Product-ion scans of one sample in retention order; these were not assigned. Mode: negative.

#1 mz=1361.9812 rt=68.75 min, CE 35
over 33%	985.073, 951.254, 1299.136, 939.530, 1157.178
8 to 33%	1023.257, 1343.734, 1276.143, 547.422

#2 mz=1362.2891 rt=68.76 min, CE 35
over 33%	1362.299, 545.505, 1325.620

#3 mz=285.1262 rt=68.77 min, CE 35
over 33%	267.073, 269.203, 241.221
8 to 33%	223.200
up to 8%	239.133, 268.261, 270.136, 257.172, 168.971, 213.183

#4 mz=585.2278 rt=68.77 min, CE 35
over 33%	541.306
8 to 33%	287.270, 540.676, 241.163
up to 8%	496.835, 565.154, 539.273, 497.588

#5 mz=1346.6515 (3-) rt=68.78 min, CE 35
over 33%	1321.617
8 to 33%	1317.140, 1325.933, 1331.512, 1306.874, 1311.573, 1322.353
up to 8%	1297.206, 1315.711, 1312.331

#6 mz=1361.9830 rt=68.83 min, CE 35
over 33%	1138.231, 1298.622, 978.303, 1197.459
8 to 33%	958.091, 1028.720

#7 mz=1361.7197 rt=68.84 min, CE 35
over 33%	1063.654, 739.413, 1343.925, 1297.157
8 to 33%	1233.197

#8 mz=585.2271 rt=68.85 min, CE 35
over 33%	541.207
8 to 33%	287.091, 241.205
up to 8%	497.358, 567.230

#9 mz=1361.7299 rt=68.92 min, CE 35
over 33%	1239.368, 1240.720, 1213.179, 1108.836

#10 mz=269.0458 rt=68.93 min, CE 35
over 33%	224.993, 201.085
8 to 33%	149.121, 251.229, 227.079, 197.122, 183.082, 181.095, 150.977, 241.182

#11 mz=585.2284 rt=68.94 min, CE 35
over 33%	541.321
8 to 33%	287.195
up to 8%	540.416, 497.400, 241.257, 562.894

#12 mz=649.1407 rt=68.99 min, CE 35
over 33%	605.111
up to 8%	603.499, 473.520, 630.650, 573.513

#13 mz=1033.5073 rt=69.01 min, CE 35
over 33%	309.183, 1015.319
8 to 33%	703.318, 397.436, 902.741
up to 8%	471.391, 966.900, 375.144, 901.275, 981.591

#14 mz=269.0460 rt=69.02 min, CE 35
over 33%	225.043
8 to 33%	149.080, 251.059, 201.079, 227.059, 183.036, 151.084, 224.022, 181.078, 197.086

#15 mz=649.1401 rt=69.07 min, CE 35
over 33%	605.183
8 to 33%	397.150
up to 8%	415.158, 630.923, 613.081

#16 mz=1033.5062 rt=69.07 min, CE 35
over 33%	309.112, 1015.227
8 to 33%	989.185, 771.385, 901.416, 442.209, 937.494, 353.377
up to 8%	778.769, 703.695

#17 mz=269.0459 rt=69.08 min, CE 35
over 33%	225.145
8 to 33%	251.242, 148.978, 182.995, 150.978, 201.064, 240.984, 181.145, 197.131, 225.992

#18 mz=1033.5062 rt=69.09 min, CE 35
over 33%	309.117, 1016.375, 703.825, 309.958
8 to 33%	953.723, 982.516, 972.499, 345.725, 962.343, 586.970

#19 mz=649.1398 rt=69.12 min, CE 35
over 33%	605.160
8 to 33%	397.279, 415.224
up to 8%	631.269, 390.191, 235.141

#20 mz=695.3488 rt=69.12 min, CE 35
over 33%	649.126, 631.008
8 to 33%	279.308, 397.290, 677.092, 651.140
up to 8%	401.308, 635.121, 433.122, 486.981

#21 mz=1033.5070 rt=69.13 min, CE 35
over 33%	309.185
8 to 33%	1015.338, 829.165, 723.581, 703.618, 989.390, 971.693, 901.472, 825.452
up to 8%	1016.047

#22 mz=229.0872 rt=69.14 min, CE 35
over 33%	174.007
up to 8%	214.051, 211.178, 185.079

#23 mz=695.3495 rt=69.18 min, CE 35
over 33%	649.155, 631.084
8 to 33%	397.305
up to 8%	279.330, 651.116, 415.231, 269.097, 658.505

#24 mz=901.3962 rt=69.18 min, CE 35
over 33%	823.275
8 to 33%	735.277, 867.326
up to 8%	503.271

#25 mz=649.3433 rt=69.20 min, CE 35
over 33%	605.211, 397.068
8 to 33%	415.197
up to 8%	235.109, 595.412, 631.149

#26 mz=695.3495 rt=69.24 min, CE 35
over 33%	649.277
8 to 33%	631.067, 648.639
up to 8%	677.223, 415.263, 397.135, 651.348, 279.237, 413.195, 650.713

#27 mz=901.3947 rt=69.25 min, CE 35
over 33%	823.298
8 to 33%	735.338, 867.308

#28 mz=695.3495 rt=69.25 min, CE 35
over 33%	650.300, 279.258
8 to 33%	415.167, 649.681, 632.169, 678.347, 416.421
up to 8%	433.198, 280.258, 570.380

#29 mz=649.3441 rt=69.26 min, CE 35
over 33%	605.235, 397.137
8 to 33%	415.123
up to 8%	235.210, 613.142

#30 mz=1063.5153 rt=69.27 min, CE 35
over 33%	309.047, 1045.246, 1027.429, 1001.292
8 to 33%	1019.443, 983.431, 959.295, 1009.460, 933.200, 987.310

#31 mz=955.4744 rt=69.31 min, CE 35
over 33%	867.399, 937.330, 849.469, 327.250
8 to 33%	545.272, 911.457, 309.272, 563.329, 823.444
up to 8%	589.277

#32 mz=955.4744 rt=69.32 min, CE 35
over 33%	868.504, 938.428, 850.397, 327.062
8 to 33%	912.461, 867.365, 849.648, 328.211, 545.274, 564.478

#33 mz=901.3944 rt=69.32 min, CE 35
over 33%	823.372
8 to 33%	735.319, 867.379
up to 8%	857.307

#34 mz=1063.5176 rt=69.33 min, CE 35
over 33%	309.106, 1045.353, 1001.354
8 to 33%	1027.364, 1009.278, 933.432, 1019.218, 983.295, 377.321, 667.375

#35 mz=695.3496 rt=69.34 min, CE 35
over 33%	415.230, 649.678, 279.325, 650.464, 632.109
8 to 33%	433.185, 677.379, 401.417, 592.285, 678.068

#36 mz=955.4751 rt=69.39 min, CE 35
over 33%	867.375, 937.479, 849.379, 327.189
8 to 33%	911.505, 545.281, 309.230, 823.416, 563.288, 893.383

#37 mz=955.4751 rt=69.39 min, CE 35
over 33%	938.388, 868.485, 850.411, 327.179
8 to 33%	849.519, 912.378, 867.519, 328.215, 546.335, 545.303

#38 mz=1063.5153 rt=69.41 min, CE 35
over 33%	309.148, 1045.449, 1027.374
8 to 33%	1001.547, 902.612
up to 8%	1044.736, 377.065, 1017.071, 1019.442, 983.376

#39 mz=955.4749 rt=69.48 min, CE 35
over 33%	867.367, 937.451, 849.375, 327.172
8 to 33%	911.509, 545.358, 309.261, 563.364, 893.612, 589.407

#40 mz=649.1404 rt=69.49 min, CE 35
over 33%	605.302
up to 8%	397.284, 631.162, 415.227, 589.039, 639.958, 586.829

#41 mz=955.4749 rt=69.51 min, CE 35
over 33%	868.505, 938.457, 850.350
8 to 33%	912.426, 327.301, 867.497, 824.292, 545.114, 328.257, 563.213

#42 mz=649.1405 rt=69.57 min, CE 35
over 33%	605.218
up to 8%	595.270, 613.152, 573.299, 631.131, 621.096, 559.132, 397.269

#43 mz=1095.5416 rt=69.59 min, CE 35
over 33%	1007.364, 989.406, 1077.508
8 to 33%	707.239, 963.391, 1051.045, 1051.669, 1076.773, 327.265
up to 8%	1008.363

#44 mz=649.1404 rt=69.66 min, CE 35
over 33%	605.234
8 to 33%	595.299
up to 8%	602.836, 617.281, 613.199, 584.323, 415.122, 630.647

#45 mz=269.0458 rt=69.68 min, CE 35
over 33%	225.042
8 to 33%	149.004, 201.120, 151.039, 251.303, 227.165, 183.031, 241.220, 181.083
up to 8%	224.087

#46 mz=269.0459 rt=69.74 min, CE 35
over 33%	225.132
8 to 33%	201.149, 149.047, 227.106, 251.187, 183.171, 151.072, 181.160
up to 8%	241.128, 254.174

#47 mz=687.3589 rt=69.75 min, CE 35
over 33%	280.316, 279.229, 643.258
8 to 33%	641.398, 255.269, 673.184, 669.270, 545.309, 406.357, 639.189

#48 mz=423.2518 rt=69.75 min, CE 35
over 33%	255.244

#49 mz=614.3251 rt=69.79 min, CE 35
over 33%	596.353
up to 8%	570.395, 211.169, 360.370, 401.404, 448.268, 378.191

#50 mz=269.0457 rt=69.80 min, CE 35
over 33%	225.079, 201.158
8 to 33%	149.038, 227.101, 183.014, 223.069, 181.128, 150.995, 197.164, 251.251

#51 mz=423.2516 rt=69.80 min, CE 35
over 33%	255.307

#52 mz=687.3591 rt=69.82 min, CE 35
over 33%	280.344, 256.278, 656.653, 255.294, 641.321
8 to 33%	424.378, 601.651, 669.090, 596.926, 359.009

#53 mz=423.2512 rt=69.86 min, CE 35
over 33%	255.218

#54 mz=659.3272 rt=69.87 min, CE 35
over 33%	627.172, 613.077, 443.099, 595.364
8 to 33%	359.108, 587.443, 641.431, 296.864, 615.716, 513.393

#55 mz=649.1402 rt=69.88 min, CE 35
over 33%	606.184
8 to 33%	604.366, 595.312, 613.374, 612.576, 632.227, 313.090
up to 8%	550.917, 529.155, 614.337

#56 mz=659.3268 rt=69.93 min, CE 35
over 33%	612.481, 627.017, 615.417, 639.040, 595.193, 565.170
8 to 33%	583.279, 591.159, 613.398, 637.038

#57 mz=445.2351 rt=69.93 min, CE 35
over 33%	277.233
up to 8%	381.105, 401.239, 427.283

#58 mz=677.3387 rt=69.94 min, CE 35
over 33%	659.491, 645.291, 658.654, 623.371, 513.269, 461.689, 663.408, 443.260, 619.245, 633.253

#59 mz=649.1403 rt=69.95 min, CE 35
over 33%	606.135
8 to 33%	595.509, 596.511, 614.176, 603.888, 631.668, 391.187, 633.752, 590.418
up to 8%	613.248

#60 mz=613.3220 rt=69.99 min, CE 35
over 33%	595.373
up to 8%	211.160, 447.279, 359.384, 569.374

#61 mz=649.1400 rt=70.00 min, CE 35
over 33%	605.200
8 to 33%	595.544, 613.110
up to 8%	589.345, 602.773, 583.469, 428.965, 631.079

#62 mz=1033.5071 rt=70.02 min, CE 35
over 33%	309.121, 1014.997
8 to 33%	703.896, 655.303, 563.869, 683.237, 813.449, 609.413, 291.330, 997.285

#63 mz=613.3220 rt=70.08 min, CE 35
over 33%	595.301
up to 8%	569.408, 211.203, 447.202, 359.324, 419.074, 429.240

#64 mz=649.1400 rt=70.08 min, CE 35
over 33%	605.219
8 to 33%	595.308, 613.205
up to 8%	587.728, 564.813, 639.297, 629.820

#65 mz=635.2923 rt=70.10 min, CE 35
over 33%	275.145, 299.172
8 to 33%	257.066, 359.307
up to 8%	593.267, 284.135, 575.270, 213.112, 181.069, 503.121

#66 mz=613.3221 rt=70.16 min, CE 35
over 33%	595.346
up to 8%	211.094, 447.200, 569.311, 359.315

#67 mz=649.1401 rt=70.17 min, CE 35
over 33%	605.286
8 to 33%	612.897, 595.313
up to 8%	587.338, 631.543, 473.357, 551.420

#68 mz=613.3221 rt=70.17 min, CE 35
over 33%	596.396
up to 8%	570.415

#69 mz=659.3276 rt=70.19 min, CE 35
over 33%	627.128, 613.018, 595.309, 641.227, 615.537
8 to 33%	583.074, 581.632, 447.024, 599.190, 399.248

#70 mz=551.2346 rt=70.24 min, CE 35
over 33%	308.995, 291.047, 257.012
8 to 33%	473.079, 455.228, 507.112, 317.261, 343.145
up to 8%	275.193, 517.209

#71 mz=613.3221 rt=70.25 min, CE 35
over 33%	596.327
up to 8%	212.174, 448.153, 570.375, 360.387

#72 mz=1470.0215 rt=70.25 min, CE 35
over 33%	1309.459, 1444.869, 1454.647, 1448.987, 1448.359, 1438.883
8 to 33%	1324.217, 1440.060, 1365.483, 1444.179

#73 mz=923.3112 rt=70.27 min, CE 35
over 33%	727.156
8 to 33%	905.053
up to 8%	875.060, 781.288, 725.135, 551.577

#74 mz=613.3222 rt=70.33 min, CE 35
over 33%	596.351
up to 8%	570.386, 448.418, 360.386, 420.038, 211.179, 359.411

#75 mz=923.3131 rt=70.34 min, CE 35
over 33%	727.182
8 to 33%	905.056, 875.228
up to 8%	551.201, 725.690

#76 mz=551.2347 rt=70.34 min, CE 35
over 33%	309.197, 291.182, 257.115, 310.142
8 to 33%	292.232, 517.230, 507.376, 455.481, 533.149, 508.321

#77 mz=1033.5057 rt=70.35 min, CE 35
over 33%	309.160
8 to 33%	1015.207, 971.495
up to 8%	703.576, 291.221, 953.980, 538.103, 701.785, 847.649, 813.222

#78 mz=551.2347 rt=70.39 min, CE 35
over 33%	309.176, 291.177, 257.109
8 to 33%	308.115, 533.247
up to 8%	343.104, 473.351, 517.274, 455.167, 507.380

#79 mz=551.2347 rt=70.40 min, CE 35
over 33%	308.986, 291.040, 257.107, 310.079
8 to 33%	292.165, 258.065, 507.410, 533.032, 534.198, 238.872

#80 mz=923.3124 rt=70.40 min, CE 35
over 33%	727.241
8 to 33%	904.931
up to 8%	875.249, 781.195, 725.045, 551.207

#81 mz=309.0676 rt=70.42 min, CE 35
over 33%	275.130, 257.008, 291.035
8 to 33%	181.013, 161.050, 178.968, 128.974
up to 8%	145.067, 229.156, 213.147

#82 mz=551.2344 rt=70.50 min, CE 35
over 33%	309.139, 257.094, 533.905, 310.190
8 to 33%	291.093, 258.154, 506.370, 292.199, 474.146, 508.208

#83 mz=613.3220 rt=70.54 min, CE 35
over 33%	595.366
up to 8%	211.067, 359.306, 447.176, 569.307

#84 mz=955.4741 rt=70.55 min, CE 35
over 33%	867.387, 937.345, 849.459
8 to 33%	545.206, 327.272, 911.529, 309.179, 823.415
up to 8%	893.482, 353.122

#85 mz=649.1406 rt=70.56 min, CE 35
over 33%	605.163, 275.172
8 to 33%	373.301, 274.256, 257.230
up to 8%	631.397, 595.357, 397.203, 587.585, 309.169

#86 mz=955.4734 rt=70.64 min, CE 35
over 33%	867.357, 937.309, 849.413
8 to 33%	911.538, 545.274, 327.181, 309.209, 893.527, 677.331
up to 8%	277.194

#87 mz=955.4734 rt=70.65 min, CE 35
over 33%	868.446, 938.394, 850.457, 867.675
8 to 33%	545.371, 849.607, 327.219, 546.269, 912.454, 328.233

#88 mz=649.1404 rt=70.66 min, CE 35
over 33%	275.079, 605.182
8 to 33%	373.315, 257.117, 274.140
up to 8%	309.078, 213.143, 630.893, 587.610, 256.115

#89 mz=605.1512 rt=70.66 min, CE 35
over 33%	269.174, 563.257, 545.226
8 to 33%	473.196
up to 8%	443.113, 311.054

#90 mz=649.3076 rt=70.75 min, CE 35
over 33%	275.144, 605.228
8 to 33%	373.286, 257.184, 274.328
up to 8%	213.204, 631.066, 309.040, 256.184

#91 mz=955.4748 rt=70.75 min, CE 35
over 33%	867.426, 937.380, 849.394
8 to 33%	911.379, 327.199, 545.270, 309.297, 677.205, 823.471
up to 8%	893.349

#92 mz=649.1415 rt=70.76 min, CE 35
over 33%	275.060, 605.291
8 to 33%	373.411, 257.106, 274.238
up to 8%	213.014, 309.043, 630.995, 604.543, 256.191

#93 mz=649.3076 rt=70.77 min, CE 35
over 33%	275.160, 606.235, 276.129
8 to 33%	257.050, 374.416, 258.096, 213.040, 373.242
up to 8%	631.982, 603.896

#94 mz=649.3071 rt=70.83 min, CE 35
over 33%	605.281, 275.138
8 to 33%	373.269, 257.014
up to 8%	274.069, 631.184, 309.139, 213.093

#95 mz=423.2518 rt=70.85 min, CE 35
over 33%	167.076, 405.491, 185.048, 379.416, 404.466, 377.173, 363.062
8 to 33%	195.199, 391.149, 407.057

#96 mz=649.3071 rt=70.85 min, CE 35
over 33%	275.178, 606.369, 276.133
8 to 33%	257.027, 374.405, 604.169, 373.204
up to 8%	632.319, 274.163, 614.159

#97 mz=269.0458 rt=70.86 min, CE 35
over 33%	225.007, 149.054
8 to 33%	251.242, 151.059, 223.108, 227.028, 201.112, 197.015, 183.046, 159.101

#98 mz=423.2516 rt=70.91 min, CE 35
over 33%	255.276

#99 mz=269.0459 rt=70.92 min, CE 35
over 33%	225.018
8 to 33%	149.079, 201.196, 227.091, 251.207, 241.142, 150.965, 183.114, 180.984
up to 8%	223.119

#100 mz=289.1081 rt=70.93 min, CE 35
over 33%	271.267, 245.149, 217.225, 201.193
8 to 33%	227.095
up to 8%	189.147, 199.036, 230.118

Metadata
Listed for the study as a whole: Petroselinum crispum, blank sample
Acquired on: LTQ-FT (Thermo Fisher Scientific)
Run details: organism: Petroselinum crispum; cultivar: Paramount; tissue: shoot; treatment: greenhouse grown, 15N labeled
Project: LC-MS analysis of parsley
